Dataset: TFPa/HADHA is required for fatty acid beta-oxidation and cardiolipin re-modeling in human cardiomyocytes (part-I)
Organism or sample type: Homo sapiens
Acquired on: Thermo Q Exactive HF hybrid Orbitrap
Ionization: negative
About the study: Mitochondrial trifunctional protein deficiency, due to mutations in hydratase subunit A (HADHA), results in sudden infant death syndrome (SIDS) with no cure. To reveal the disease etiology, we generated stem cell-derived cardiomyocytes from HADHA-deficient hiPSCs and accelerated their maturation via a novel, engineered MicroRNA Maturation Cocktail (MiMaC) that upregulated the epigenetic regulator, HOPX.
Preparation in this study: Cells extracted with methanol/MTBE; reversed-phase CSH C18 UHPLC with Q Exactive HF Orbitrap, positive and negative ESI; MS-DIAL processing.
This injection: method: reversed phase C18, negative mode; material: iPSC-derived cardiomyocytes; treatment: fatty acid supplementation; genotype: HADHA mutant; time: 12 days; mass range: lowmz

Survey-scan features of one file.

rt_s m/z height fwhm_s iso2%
220 769.5036 2.9e6 3 15
220 311.2957 3.5e6 3 -
223 1167.7019 2.3e6 3 24
224 843.5193 3.1e6 3 16
224 337.3113 2.3e6 3 5
225 115.9195 1.4e6 4 -
226 116.9273 1.2e6 9 -
227 115.9195 1.5e6 3 -
228 100.9324 6.0e6 6 -
228 795.5193 1.8e6 4 12
229 1151.7072 1.1e7 3 24
229 819.5196 5.4e6 3 17
229 769.5037 1.9e6 3 13
231 845.5349 3.1e6 3 15
233 745.5039 1.5e6 4 14
233 115.9195 1.5e6 5 -
234 795.5194 1.2e7 3 14
234 821.5352 1.3e6 4 14
236 100.9324 5.5e6 4 -
237 771.5194 9.4e6 3 13
238 115.9195 1.4e6 4 -
238 797.5161 2.0e6 3 17
241 134.8935 1.4e6 3 -
241 857.5198 2.8e7 3 14
241 807.5043 1.3e6 7 -
241 871.5504 1.2e6 3 20
243 733.5511 2.0e6 4 16
245 883.5356 3.3e7 4 16
245 821.5352 4.4e6 3 15
245 833.5200 3.3e6 7 13
245 797.5351 2.0e6 4 16
245 239.0594 2.0e6 2 -
245 165.0399 1.2e6 2 -
245 449.3125 2.3e6 28 8
247 859.5354 5.3e6 3 13
247 808.5145 2.6e6 4 13
247 134.8935 2.6e6 2 -
247 758.4989 2.0e6 5 15
249 759.5666 2.0e6 3 12
250 409.3113 4.2e6 3 5
251 515.3954 2.8e6 3 6
252 158.9745 8.8e6 10 -
252 100.9323 5.9e6 4 -
252 797.5350 1.5e6 4 -
252 115.9195 1.4e6 5 -
252 134.8935 2.3e6 4 -
253 823.5509 3.6e6 4 14
253 747.5194 1.6e6 3 -
256 1179.7383 1.5e6 3 24
257 773.5349 1.7e7 3 12
257 100.9323 3.8e6 11 -
257 812.5459 2.2e6 4 13
258 339.3267 2.2e6 4 -
258 365.3424 6.5e6 3 4
258 762.5301 4.1e6 4 13
258 748.5145 1.7e6 4 11
261 859.5353 2.0e6 5 17
261 809.5196 2.1e6 4 -
261 134.8935 1.8e6 6 -
264 810.5296 3.1e6 4 -
264 911.5668 6.1e6 3 18
265 834.5303 3.2e6 3 -
265 835.5353 2.1e7 3 15
265 788.5459 3.2e6 7 11
265 838.5616 2.4e6 7 13
266 777.5772 1.8e6 3 14
268 985.4765 1.5e6 5 22
268 885.5508 7.4e7 5 16
271 100.9323 3.2e6 7 -
271 491.3595 6.2e6 6 7
271 911.5668 2.6e6 3 15
272 239.0594 1.8e6 4 -
273 810.5304 1.2e7 6 13
273 747.5195 8.2e6 4 11
273 861.5510 7.1e6 8 16
274 760.5144 5.0e6 8 -
275 836.5456 5.6e6 5 17
276 788.5432 2.1e6 6 10
277 786.5303 8.3e6 9 -
277 100.9323 2.1e6 6 -
278 761.5824 4.8e7 4 11
278 747.5672 1.2e7 4 12
278 687.5419 1.4e6 4 12
282 134.8935 4.3e6 2 -
282 136.8905 1.4e6 2 -
282 505.3753 1.1e7 8 7
282 100.9323 9.3e6 2 -
282 775.5489 8.6e6 2 -
282 463.3283 2.6e6 8 7
282 394.2629 2.0e6 5 -
283 773.5349 1.5e7 2 -
283 158.9745 1.4e7 5 3
283 659.5140 1.4e7 2 10
283 115.9195 2.5e6 6 -
283 159.9746 1.5e6 5 -
283 800.5484 1.3e6 5 -
283 887.5666 1.8e8 2 17
283 786.5302 4.7e7 4 20
283 810.5303 3.0e7 4 -
283 760.5145 2.3e7 4 -
